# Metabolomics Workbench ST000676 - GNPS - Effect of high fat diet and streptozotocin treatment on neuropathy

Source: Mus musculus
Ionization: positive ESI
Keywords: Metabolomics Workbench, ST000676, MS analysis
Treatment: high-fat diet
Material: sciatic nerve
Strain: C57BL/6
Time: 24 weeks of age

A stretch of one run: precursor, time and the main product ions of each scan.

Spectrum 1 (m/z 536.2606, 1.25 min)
105.070 , 0.12 | 133.067 , 0.05 | 279.124 , 0.11 | 337.029 , 0.05 | 393.084 , 0.21 | 399.183 , 0.14 | 413.165 , 0.06 | 418.092 , 0.05 | 449.150 , 0.14 | 519.237 , 1.00 | 536.266 , 0.53

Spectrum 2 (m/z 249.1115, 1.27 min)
105.068 , 0.15 | 133.063 , 1.00 | 151.075 , 0.06 | 231.103 , 0.05 | 249.109 , 0.29

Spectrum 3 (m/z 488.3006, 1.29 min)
119.084 , 0.18 | 133.063 , 0.23 | 135.078 , 0.06 | 141.087 , 0.02 | 159.111 , 0.02 | 177.127 , 0.04 | 231.100 , 0.12 | 249.110 , 0.39 | 281.135 , 0.04 | 291.156 , 0.07 | 309.167 , 0.12 | 359.197 , 0.02 | 383.181 , 0.02 | 415.213 , 0.26 | 425.236 , 0.05 | 471.273 , 0.41 | 471.340 , 0.05 | 488.294 , 1.00

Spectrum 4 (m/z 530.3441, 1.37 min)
88.112 , 0.09 | 103.038 , 0.05 | 203.185 , 0.04 | 269.227 , 0.08 | 389.267 , 1.00 | 528.603 , 0.04 | 530.339 , 0.50

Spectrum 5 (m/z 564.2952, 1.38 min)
119.085 , 0.24 | 133.063 , 0.21 | 279.122 , 0.14 | 413.193 , 0.51 | 427.173 , 0.06 | 503.184 , 0.19 | 547.264 , 1.00 | 564.293 , 0.92

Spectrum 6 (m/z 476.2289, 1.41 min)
375.103 , 0.05 | 431.176 , 1.00 | 435.111 , 0.04 | 476.233 , 0.66

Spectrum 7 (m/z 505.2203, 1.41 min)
59.062 , 0.11 | 89.061 , 0.01 | 223.050 , 0.02 | 337.109 , 0.01 | 364.287 , 0.08 | 432.139 , 0.02 | 445.152 , 0.03 | 449.232 , 0.03 | 470.318 , 0.01 | 487.200 , 0.04 | 488.198 , 0.05 | 488.220 , 0.05 | 505.220 , 1.00

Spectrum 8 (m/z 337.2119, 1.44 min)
59.062 , 1.00 | 279.096 , 0.09 | 337.211 , 0.67

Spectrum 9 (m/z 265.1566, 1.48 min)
91.057 , 0.08 | 116.061 , 0.09 | 121.025 , 0.06 | 128.057 , 0.04 | 131.082 , 0.13 | 133.062 , 0.04 | 145.006 , 0.09 | 149.023 , 0.86 | 159.080 , 0.35 | 182.124 , 0.04 | 205.053 , 0.08 | 247.197 , 0.04 | 265.160 , 1.00

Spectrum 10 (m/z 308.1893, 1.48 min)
224.213 , 0.05 | 235.167 , 0.05 | 252.192 , 0.05 | 267.162 , 1.00 | 285.176 , 0.13 | 291.188 , 0.05 | 308.190 , 0.20

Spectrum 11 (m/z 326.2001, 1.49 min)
59.052 , 0.07 | 151.026 , 0.05 | 174.988 , 0.05 | 206.085 , 0.05 | 229.097 , 0.10 | 267.162 , 1.00 | 276.248 , 0.05 | 281.157 , 0.07 | 285.169 , 0.27 | 291.190 , 0.05 | 291.236 , 0.06 | 308.176 , 0.06 | 308.198 , 0.11 | 308.265 , 0.10 | 309.226 , 0.23 | 309.245 , 0.09 | 309.278 , 0.05

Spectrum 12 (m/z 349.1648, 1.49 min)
265.164 , 0.05 | 266.325 , 0.03 | 267.161 , 0.65 | 289.153 , 0.06 | 308.187 , 0.11 | 314.270 , 0.04 | 314.927 , 0.04 | 331.301 , 0.04 | 349.167 , 1.00

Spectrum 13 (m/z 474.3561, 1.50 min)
59.062 , 0.18 | 60.065 , 0.02 | 85.030 , 0.01 | 119.087 , 0.02 | 121.102 , 0.01 | 161.135 , 0.01 | 247.130 , 0.01 | 263.117 , 0.01 | 281.139 , 0.01 | 415.218 , 0.03 | 433.123 , 0.01 | 433.190 , 0.01 | 439.301 , 0.01 | 439.353 , 0.01 | 457.258 , 0.03 | 474.356 , 1.00

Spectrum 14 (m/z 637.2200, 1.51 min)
59.063 , 0.07 | 285.170 , 0.03 | 341.093 , 0.03 | 342.094 , 0.03 | 349.169 , 0.09 | 359.166 , 0.08 | 517.353 , 0.43 | 517.378 , 0.11 | 535.151 , 0.05 | 552.332 , 0.04 | 577.124 , 0.06 | 577.200 , 0.03 | 577.349 , 0.09 | 577.373 , 0.08 | 577.408 , 0.05 | 581.232 , 0.03 | 581.262 , 0.04 | 637.221 , 1.00

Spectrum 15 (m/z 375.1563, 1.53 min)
59.061 , 0.02 | 97.078 , 0.03 | 129.069 , 0.03 | 141.067 , 0.03 | 142.078 , 0.20 | 157.101 , 0.35 | 173.056 , 0.39 | 225.087 , 0.24 | 256.959 , 0.02 | 274.173 , 0.06 | 282.690 , 0.04 | 294.204 , 0.02 | 314.855 , 0.02 | 326.229 , 0.02 | 329.143 , 0.03 | 358.259 , 0.04 | 358.289 , 0.03 | 375.158 , 1.00

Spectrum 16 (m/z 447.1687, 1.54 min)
223.053 , 0.06 | 259.016 , 0.06 | 267.163 , 0.49 | 279.119 , 0.02 | 285.174 , 0.05 | 327.187 , 0.24 | 327.220 , 0.03 | 387.205 , 0.02 | 387.239 , 0.04 | 388.255 , 0.05 | 391.104 , 0.05 | 391.124 , 0.04 | 447.170 , 1.00

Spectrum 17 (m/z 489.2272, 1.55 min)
59.063 , 0.06 | 105.068 , 0.12 | 119.047 , 0.04 | 119.084 , 0.05 | 120.086 , 0.02 | 135.081 , 0.03 | 249.108 , 0.02 | 293.099 , 0.02 | 341.142 , 0.04 | 369.176 , 0.05 | 383.142 , 0.05 | 415.195 , 0.04 | 416.220 , 0.12 | 429.111 , 0.04 | 431.168 , 0.04 | 472.255 , 0.02 | 472.284 , 0.08 | 489.231 , 1.00

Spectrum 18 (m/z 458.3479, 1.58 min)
89.059 , 0.03 | 121.065 , 0.05 | 133.086 , 0.05 | 165.089 , 0.06 | 177.107 , 0.03 | 209.117 , 0.04 | 247.206 , 0.05 | 291.226 , 0.04 | 315.181 , 0.36 | 335.259 , 0.03 | 400.343 , 0.06 | 441.234 , 0.04 | 441.323 , 0.72 | 458.352 , 1.00

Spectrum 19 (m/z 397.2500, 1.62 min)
59.063 , 0.38 | 107.091 , 0.02 | 119.028 , 0.07 | 119.087 , 0.09 | 121.102 , 0.02 | 133.064 , 0.08 | 133.076 , 0.02 | 135.082 , 0.07 | 171.118 , 0.02 | 207.104 , 0.05 | 295.187 , 0.02 | 316.997 , 0.05 | 361.307 , 0.07 | 379.304 , 0.06 | 397.245 , 1.00

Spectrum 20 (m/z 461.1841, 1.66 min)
119.086 , 0.20 | 120.088 , 0.11 | 135.084 , 0.06 | 223.048 , 0.11 | 271.209 , 0.07 | 281.132 , 0.06 | 281.176 , 0.07 | 321.029 , 0.20 | 341.200 , 0.05 | 349.062 , 0.05 | 377.090 , 0.09 | 377.106 , 0.06 | 401.151 , 0.14 | 405.127 , 0.12 | 416.210 , 0.34 | 433.143 , 0.12 | 433.162 , 0.22 | 461.187 , 1.00

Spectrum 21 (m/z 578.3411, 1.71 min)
88.113 , 0.03 | 102.128 , 0.04 | 119.084 , 0.03 | 237.162 , 0.03 | 300.288 , 0.03 | 321.219 , 0.02 | 413.193 , 0.03 | 435.178 , 0.02 | 457.200 , 0.32 | 459.247 , 0.04 | 477.218 , 0.02 | 491.233 , 0.02 | 518.256 , 0.41 | 518.311 , 0.02 | 518.331 , 0.04 | 533.292 , 0.07 | 578.344 , 1.00

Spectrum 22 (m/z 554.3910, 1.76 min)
184.074 , 0.08 | 457.206 , 0.05 | 478.333 , 0.06 | 496.338 , 1.00 | 554.391 , 0.14

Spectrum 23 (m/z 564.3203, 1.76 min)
88.113 , 0.26 | 119.087 , 0.02 | 279.123 , 0.02 | 413.195 , 0.06 | 435.163 , 0.04 | 445.193 , 0.02 | 477.221 , 0.04 | 547.272 , 0.11 | 547.341 , 0.01 | 564.319 , 1.00

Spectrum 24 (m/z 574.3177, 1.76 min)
119.085 , 0.23 | 149.023 , 0.25 | 205.085 , 0.19 | 271.137 , 0.05 | 279.159 , 0.59 | 289.144 , 0.06 | 421.207 , 0.17 | 423.222 , 0.17 | 539.280 , 0.07 | 557.293 , 1.00 | 574.319 , 0.63

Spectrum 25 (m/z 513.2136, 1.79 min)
250.982 , 0.09 | 327.201 , 0.05 | 457.151 , 1.00 | 496.391 , 0.05 | 513.209 , 0.69

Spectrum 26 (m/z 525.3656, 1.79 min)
104.109 , 0.01 | 184.073 , 0.09 | 185.079 , 0.08 | 186.076 , 0.05 | 321.197 , 0.02 | 339.292 , 0.07 | 340.293 , 0.05 | 340.309 , 0.04 | 396.118 , 0.01 | 438.178 , 0.03 | 463.229 , 0.02 | 464.231 , 0.07 | 480.304 , 0.06 | 484.176 , 0.02 | 507.319 , 0.02 | 507.343 , 0.03 | 507.364 , 0.05 | 525.363 , 1.00

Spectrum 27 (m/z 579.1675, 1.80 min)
301.141 , 1.00 | 457.201 , 0.04 | 458.204 , 0.09 | 519.262 , 0.15 | 549.140 , 0.05 | 549.164 , 0.11 | 579.168 , 0.35

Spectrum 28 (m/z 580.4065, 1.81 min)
184.072 , 0.11 | 301.140 , 0.13 | 302.144 , 0.14 | 504.350 , 0.06 | 518.261 , 0.04 | 522.355 , 1.00 | 539.142 , 0.04 | 580.408 , 0.13

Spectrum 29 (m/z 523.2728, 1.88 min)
59.063 , 0.08 | 104.107 , 0.21 | 105.111 , 0.06 | 124.999 , 0.05 | 184.072 , 1.00 | 185.075 , 0.27 | 340.293 , 0.06 | 505.347 , 0.63

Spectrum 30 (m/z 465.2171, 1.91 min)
119.086 , 0.09 | 167.062 , 0.06 | 197.073 , 0.12 | 213.052 , 0.05 | 220.125 , 0.30 | 223.146 , 0.06 | 225.066 , 0.08 | 235.146 , 1.00 | 237.163 , 0.31 | 281.107 , 0.09 | 301.148 , 0.04 | 313.132 , 0.09 | 331.145 , 0.58 | 405.335 , 0.05 | 448.223 , 0.04 | 465.214 , 0.40
